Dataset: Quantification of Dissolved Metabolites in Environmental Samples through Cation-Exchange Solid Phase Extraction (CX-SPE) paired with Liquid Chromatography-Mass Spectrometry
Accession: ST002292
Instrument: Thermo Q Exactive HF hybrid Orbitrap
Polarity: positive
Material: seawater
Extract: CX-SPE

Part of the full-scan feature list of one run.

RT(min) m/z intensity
7.39 214.099 2.8e5
7.39 175.102 2.7e5
7.46 152.071 1.8e5
7.49 159.077 1.6e5
7.49 127.050 1.6e5
7.56 80.050 1.4e5
7.57 100.076 2.6e5
7.57 101.071 1.9e5
7.59 60.045 5.0e5
7.59 119.992 1.8e5
7.60 180.008 1.6e6
7.60 124.087 6.4e5
7.60 102.092 2.2e5
7.60 230.048 1.8e5
7.60 165.988 1.3e5
7.62 181.011 9.0e7
7.62 60.058 4.3e5
7.63 239.065 1.4e6
7.68 212.095 3.6e7
7.68 367.094 1.1e7
7.68 213.123 5.1e5
7.68 91.030 2.6e5
7.70 172.116 1.9e5
7.73 125.082 2.5e5
7.76 91.030 2.4e5
7.77 124.100 3.0e7
7.77 118.087 1.8e6
7.77 182.153 1.4e6
7.77 123.097 7.3e5
7.77 123.103 2.6e5
7.79 141.066 4.6e5
7.82 166.059 1.4e5
7.82 144.077 1.4e5
7.91 155.054 3.4e5
7.93 166.108 1.3e5
8.07 87.092 1.5e7
8.07 111.092 8.7e6
8.07 73.077 7.5e6
8.07 101.071 7.5e6
8.07 141.074 6.7e6
8.07 112.087 6.5e6
8.07 181.012 6.2e6
8.07 97.077 5.7e6
8.07 98.072 4.4e6
8.07 85.077 3.4e6
8.07 124.087 2.7e6
8.07 83.061 2.5e6
8.07 113.108 2.4e6
8.07 186.124 1.8e6
8.07 126.103 1.5e6
8.07 110.072 1.5e6
8.07 129.102 1.4e6
8.07 140.082 1.2e6
8.07 115.087 1.1e6
8.07 99.092 1.1e6
8.07 122.072 1.1e6
8.07 154.098 1.0e6
8.07 136.087 9.8e5
8.07 109.076 9.4e5
8.07 151.098 9.3e5
8.07 103.087 8.0e5
8.07 127.087 7.7e5
8.07 150.103 6.9e5
8.07 138.103 6.8e5
8.07 163.098 6.6e5
8.07 168.113 6.5e5
8.07 139.098 6.1e5
8.07 125.082 6.0e5
8.07 165.114 5.8e5
8.07 113.071 5.7e5
8.07 100.087 5.6e5
8.07 149.082 5.4e5
8.07 126.066 5.0e5
8.07 84.056 4.9e5
8.07 142.098 4.9e5
8.07 190.109 4.8e5
8.07 117.103 4.7e5
8.07 89.071 4.6e5
8.07 125.071 4.6e5
8.07 164.093 4.5e5
8.07 208.120 4.5e5
8.07 178.109 4.3e5
8.07 166.098 4.2e5
8.07 75.056 4.2e5
8.07 167.093 4.2e5
8.07 145.097 4.1e5
8.07 175.098 4.0e5
8.07 131.082 3.9e5
8.07 148.087 3.8e5
8.07 128.082 3.8e5
8.07 140.118 3.7e5
8.07 117.066 3.5e5
8.07 125.108 3.4e5
8.07 100.051 3.3e5
8.07 139.087 3.2e5
8.07 113.083 3.2e5
8.07 86.061 3.1e5
8.07 195.124 3.1e5
8.07 70.066 3.0e5
8.07 202.109 3.0e5
